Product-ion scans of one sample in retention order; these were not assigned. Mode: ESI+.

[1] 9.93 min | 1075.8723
171.0136=30%
197.0114=19%
198.9908=11%
213.0058=25%
214.9859=29%
229.0013=100%
232.9961=16%
240.9827=14%
247.0112=29%
254.9619=15%
254.9984=17%
267.0897=22%
281.1059=23%
283.0837=12%
297.1006=12%
299.0788=5%
325.0775=18%
339.0926=6%
433.2963=12%
435.2797=10%
601.4857=56%
769.6708=29%

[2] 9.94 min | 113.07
113.0599=12%
113.0713=55%
113.0839=13%
113.0906=86%
113.1075=100%

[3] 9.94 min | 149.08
105.0339=26%
107.0606=14%
108.0562=10%
108.0686=13%
109.0635=4%
121.0286=21%
121.1014=4%
122.0714=60%
131.0491=4%
132.0558=5%
140.0819=22%
149.0821=100%

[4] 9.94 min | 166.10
115.9644=9%
123.0919=3%
124.0871=100%
125.0710=10%
125.0823=3%
125.0904=3%
142.9666=13%
148.0865=4%
148.1119=12%
151.0754=3%
166.0974=52%

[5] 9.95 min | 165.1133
107.0607=10%
109.0766=6%
109.1014=2%
110.0717=4%
111.0792=5%
111.0919=12%
119.0857=6%
121.0762=2%
122.0713=15%
123.0666=12%
123.0795=4%
123.0917=12%
124.0505=4%
124.0870=81%
125.0947=11%
136.0871=4%
137.0599=5%
137.0964=4%
138.1027=7%
147.0802=4%
148.0866=33%
165.1135=100%

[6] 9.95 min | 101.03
101.0349=71%
101.0713=100%
101.0792=14%
101.1076=25%

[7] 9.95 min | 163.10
105.0338=18%
107.0604=2%
107.0708=1%
107.0857=1%
108.0559=2%
110.0716=4%
114.0014=1%
117.0698=1%
119.0601=1%
120.0560=2%
121.0760=4%
122.0714=43%
123.0791=23%
132.0804=1%
136.0870=18%
140.0816=5%
145.0648=4%
146.0712=6%
163.0975=100%

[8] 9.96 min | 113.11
113.0598=8%
113.0713=61%
113.0838=11%
113.0905=82%
113.1075=100%

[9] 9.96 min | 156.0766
110.0715=100%
114.0663=16%
139.0740=33%
139.1233=3%
156.0792=11%

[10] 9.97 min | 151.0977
107.0607=2%
107.0859=7%
109.0648=2%
109.0763=8%
109.1013=2%
110.0715=49%
111.0793=68%
124.0869=12%
134.0713=11%
151.0976=100%

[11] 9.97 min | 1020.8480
197.0110=20%
213.0065=31%
214.9853=23%
229.0008=100%
240.9830=17%
247.0119=21%
254.9624=18%
254.9979=16%
256.9781=5%
267.0887=8%
268.9774=5%
270.9920=5%
281.1050=17%
283.0845=7%
297.1019=8%
325.0775=17%
339.0934=16%
435.2775=9%
495.2825=5%
577.3631=7%
601.4839=60%
769.6708=68%

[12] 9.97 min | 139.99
111.0918=5%
116.9720=100%
122.0713=36%
123.0552=5%
123.0918=12%

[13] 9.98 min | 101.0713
101.0349=61%
101.0714=100%
101.0792=14%
101.1076=29%

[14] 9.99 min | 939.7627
135.1171=4%
213.0065=9%
214.9849=5%
221.1149=11%
229.0013=18%
230.0006=5%
230.9992=8%
319.2219=8%
337.2353=4%
473.3618=4%
475.2998=8%
527.3716=12%
531.3642=4%
541.3859=28%
603.5339=5%
625.5147=16%
639.4913=8%
657.4963=5%
697.5355=12%
809.6253=47%
823.6392=100%
921.7451=8%

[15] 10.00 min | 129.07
111.0805=6%
111.0921=11%
112.0953=100%

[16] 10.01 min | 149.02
105.0338=22%
106.0405=1%
107.0606=10%
108.0561=10%
108.0684=9%
109.0640=1%
121.0285=15%
121.0648=1%
121.1016=2%
122.0714=48%
131.0488=2%
132.0558=4%
140.0817=14%
149.0232=100%

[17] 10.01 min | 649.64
110.0233=4%
139.0993=4%
177.9538=5%
228.2491=5%
281.2956=30%
282.2791=100%
299.3055=29%
309.3261=34%
310.3101=96%
327.3369=20%

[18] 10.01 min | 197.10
109.1013=6%
110.0715=36%
112.0518=4%
113.0823=32%
121.1011=4%
137.0824=54%
151.0974=48%
155.0928=38%
179.0926=100%
197.1030=10%

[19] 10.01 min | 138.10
109.0764=1%
110.0713=2%
111.0754=1%
111.0918=6%
120.0556=1%
121.0762=36%
123.0682=1%
123.0788=1%
138.1024=100%

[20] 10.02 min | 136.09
107.0609=1%
109.0109=1%
109.0762=23%
119.0602=7%
121.0639=1%
121.0885=1%
136.0868=100%

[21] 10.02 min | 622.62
178.1941=3%
271.8855=2%
281.2945=32%
282.2787=87%
299.3038=27%
309.3261=30%
310.3100=100%
327.3358=26%
390.9630=2%
531.3828=3%
548.2128=3%
565.5703=4%
567.2077=4%

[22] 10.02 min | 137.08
109.0651=6%
109.1011=3%
110.0717=18%
110.0789=3%
120.0558=2%
137.0820=100%

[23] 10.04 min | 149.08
105.0338=22%
107.0607=10%
108.0561=13%
108.0685=13%
109.0638=5%
111.0445=2%
121.0286=22%
121.1011=2%
122.0714=57%
131.0491=3%
132.0555=4%
140.0815=19%
149.0820=100%

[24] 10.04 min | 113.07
103.1371=3%
113.0713=100%

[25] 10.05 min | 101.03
101.0349=82%
101.0713=100%
101.0793=16%
101.1076=25%

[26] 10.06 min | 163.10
105.0339=15%
107.0605=2%
107.0706=1%
108.0561=2%
110.0721=3%
117.0702=1%
119.0608=1%
120.0559=2%
121.0764=7%
122.0714=38%
123.0793=19%
132.0806=1%
134.0709=1%
136.0869=18%
138.0105=1%
140.0817=2%
145.0651=1%
146.0710=7%
163.0976=100%

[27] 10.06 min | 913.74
221.1148=17%
240.9832=20%
254.9620=16%
254.9993=16%
256.9775=6%
268.9778=8%
270.9936=7%
274.9890=5%
325.0784=15%
339.0917=6%
501.3525=7%
515.3690=7%
527.3707=6%
541.3824=8%
577.5132=5%
599.4973=21%
671.5236=20%
783.6100=74%
797.4861=5%
797.6256=100%
797.7683=5%
895.7388=6%

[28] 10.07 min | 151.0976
105.0699=2%
107.0856=7%
108.0558=2%
109.0650=3%
109.0763=8%
110.0715=47%
111.0793=73%
124.0869=15%
134.0712=11%
151.0976=100%

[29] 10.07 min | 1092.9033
171.0135=29%
197.0112=8%
213.0060=37%
214.9854=29%
229.0012=82%
232.9951=12%
239.1132=9%
247.0111=27%
254.9623=13%
254.9990=8%
267.0893=23%
281.1049=12%
283.0864=9%
297.1021=20%
297.8368=7%
299.0783=8%
325.0792=10%
339.0932=8%
433.2981=9%
435.2777=9%
601.4858=100%
769.6754=69%

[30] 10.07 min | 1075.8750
147.1193=7%
171.0136=20%
197.0110=26%
213.0060=39%
214.9854=26%
229.0013=100%
232.9959=17%
240.9830=13%
247.0114=29%
248.9902=7%
254.9980=13%
267.0897=19%
270.9935=12%
281.1050=20%
283.0853=14%
297.0998=6%
299.0795=12%
325.0757=21%
433.2979=13%
435.2749=6%
601.4852=58%
769.6643=24%

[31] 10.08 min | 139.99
111.0920=4%
116.9721=100%
122.0714=47%
123.0555=4%
123.0919=12%
139.9877=3%

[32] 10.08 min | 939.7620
214.9851=9%
221.1142=17%
229.0016=13%
230.0011=9%
230.9992=8%
319.2220=5%
403.2795=7%
473.3590=8%
475.3017=7%
487.3734=8%
527.3687=10%
531.3650=6%
541.3857=31%
559.3983=6%
599.4184=7%
603.5338=10%
625.5173=18%
639.4958=11%
697.5348=21%
809.6253=51%
823.6401=100%
921.7512=12%

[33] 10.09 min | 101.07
101.0349=75%
101.0714=100%
101.0793=18%
101.1077=35%

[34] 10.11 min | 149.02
105.0337=19%
107.0607=9%
108.0560=11%
108.0683=9%
109.0638=3%
121.0285=15%
121.1013=2%
122.0713=49%
131.0492=4%
132.0556=4%
140.0817=15%
149.0233=100%

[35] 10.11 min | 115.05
110.8818=6%
115.0502=100%

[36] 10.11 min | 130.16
103.0545=2%
112.9670=14%
113.0988=3%
113.9639=54%
130.1590=100%

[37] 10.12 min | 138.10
104.0493=1%
110.0715=4%
111.0918=8%
120.0558=1%
121.0762=34%
138.1024=100%

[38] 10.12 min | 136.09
107.0603=1%
109.0108=2%
109.0765=28%
119.0607=8%
121.0637=2%
136.0868=100%

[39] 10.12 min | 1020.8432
197.0113=12%
198.9907=8%
213.0066=34%
214.9856=23%
229.0014=100%
232.9956=10%
240.9829=8%
247.0113=23%
254.9616=8%
254.9986=9%
267.0902=20%
281.1056=29%
283.0850=21%
297.1011=12%
325.0755=23%
339.0928=11%
447.3444=7%
493.2648=10%
507.2833=6%
601.4839=88%
754.1564=6%
769.6718=55%

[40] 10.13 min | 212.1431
119.0609=8%
120.0805=20%
181.1011=34%
197.1312=5%
212.1430=100%

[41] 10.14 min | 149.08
105.0338=32%
107.0610=10%
108.0562=15%
108.0684=13%
109.0637=2%
121.0286=26%
121.0643=1%
121.1014=2%
122.0714=70%
131.0494=7%
132.0556=6%
140.0814=16%
149.0820=100%

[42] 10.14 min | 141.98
100.0509=100%
100.0873=16%
100.9571=6%
101.0714=7%
111.0920=3%
112.0873=3%
113.9639=15%
118.9675=55%
125.1072=13%
131.9745=2%

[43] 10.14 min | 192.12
109.0764=16%
110.0716=33%
111.0794=18%
112.0874=17%
113.0456=2%
119.0497=3%
124.0871=11%
133.0759=4%
134.0711=5%
148.0863=4%
149.0822=9%
150.1023=16%
151.0977=45%
152.1054=14%
165.1138=3%
175.0977=25%
192.1240=100%

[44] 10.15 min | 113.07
113.0596=11%
113.0713=61%
113.0838=17%
113.0905=80%
113.1075=100%

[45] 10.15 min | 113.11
113.0598=14%
113.0713=69%
113.0839=15%
113.0906=99%
113.1075=100%

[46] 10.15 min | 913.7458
221.1139=9%
240.9827=21%
254.9622=25%
254.9988=28%
256.9774=7%
268.9774=12%
270.9956=7%
319.2225=6%
323.8853=6%
325.0782=21%
330.1063=6%
447.3444=6%
493.2619=7%
515.3732=9%
545.3802=6%
599.4993=31%
601.4391=7%
615.4557=6%
671.5190=28%
783.6092=53%
797.6265=100%
895.7345=9%

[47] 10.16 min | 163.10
105.0338=20%
105.0451=4%
107.0484=1%
107.0607=2%
107.0704=2%
107.0858=1%
109.0759=1%
110.0714=2%
117.0696=1%
120.0558=2%
121.0760=7%
122.0715=37%
123.0791=17%
132.0814=2%
135.0035=1%
135.0803=1%
136.0867=14%
140.0817=4%
145.0641=4%
146.0708=6%
163.0975=100%

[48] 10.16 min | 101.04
101.0349=80%
101.0713=100%
101.0792=15%
101.1076=25%

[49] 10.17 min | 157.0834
111.0746=9%
111.0916=6%
115.9642=100%
121.1010=3%
133.9743=24%
139.1115=4%
157.0839=62%

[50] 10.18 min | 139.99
111.0918=4%
112.0871=3%
116.9721=100%
122.0713=50%
123.0558=7%
123.0918=15%
139.9874=3%

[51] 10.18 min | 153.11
100.0144=2%
101.0114=6%
107.0855=3%
109.0762=3%
109.1013=3%
110.0715=11%
111.0801=6%
111.0918=17%
112.0358=7%
112.0871=100%
117.9596=8%
135.1167=3%
135.9700=4%
136.0868=30%
153.1133=48%

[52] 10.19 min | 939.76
213.0063=11%
214.9853=17%
221.1135=9%
229.0011=38%
230.0013=23%
230.9984=24%
319.2240=9%
337.2360=8%
415.2819=7%
473.3598=26%
527.3700=30%
541.3870=10%
545.3799=10%
601.4432=19%
603.5322=21%
625.5168=27%
639.4929=8%
657.4995=8%
697.5363=52%
809.6243=100%
823.6412=53%
921.7488=8%

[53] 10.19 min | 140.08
111.0918=4%
112.0869=3%
116.9720=100%
122.0714=39%
123.0555=7%
123.0917=16%
140.0817=63%

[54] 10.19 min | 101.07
101.0349=62%
101.0713=100%
101.0792=13%
101.1077=27%

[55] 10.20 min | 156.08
101.8866=2%
110.0716=100%
112.0871=3%
113.9633=2%
114.0663=16%
139.0740=33%
139.1229=3%
156.0795=11%

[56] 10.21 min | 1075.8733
171.0131=28%
197.0115=18%
198.9904=7%
213.0057=31%
214.9857=34%
229.0011=100%
232.9947=7%
239.1122=12%
240.9827=10%
247.0124=17%
248.9912=6%
254.9628=17%
254.9997=12%
267.0893=19%
281.1041=23%
283.0846=14%
297.1008=13%
325.0761=16%
433.2979=12%
435.2791=11%
601.4871=61%
769.6770=28%

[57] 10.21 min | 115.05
115.0504=100%
115.0755=20%
115.0868=28%
115.0950=100%
115.1233=22%

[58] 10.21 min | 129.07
101.0712=4%
111.0805=2%
111.0920=7%
112.0953=100%

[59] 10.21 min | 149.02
105.0338=24%
107.0606=6%
108.0563=7%
108.0685=10%
109.0638=1%
111.0445=1%
121.0285=17%
121.1014=2%
122.0714=41%
131.0492=4%
132.0561=1%
140.0816=12%
149.0233=100%

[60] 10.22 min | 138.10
110.0716=1%
111.0554=1%
111.0921=6%
121.0397=1%
121.0762=33%
135.9485=1%
138.1024=100%

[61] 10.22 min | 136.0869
107.0607=2%
109.0109=2%
109.0763=34%
119.0607=7%
121.0640=2%
121.1008=1%
136.0867=100%

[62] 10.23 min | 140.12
111.0920=5%
116.9721=100%
122.0714=54%
123.0550=5%
123.0917=17%
140.1176=24%

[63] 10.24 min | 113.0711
113.0596=12%
113.0713=65%
113.0837=15%
113.0905=75%
113.1074=100%

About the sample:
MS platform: qExactive
Sample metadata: run type: blank; method: C18 reversed phase, positive mode, QExactive, data-dependent MS/MS
Dataset: Fermentation Festival Samples GNPS
Keywords: Fermentation
Repository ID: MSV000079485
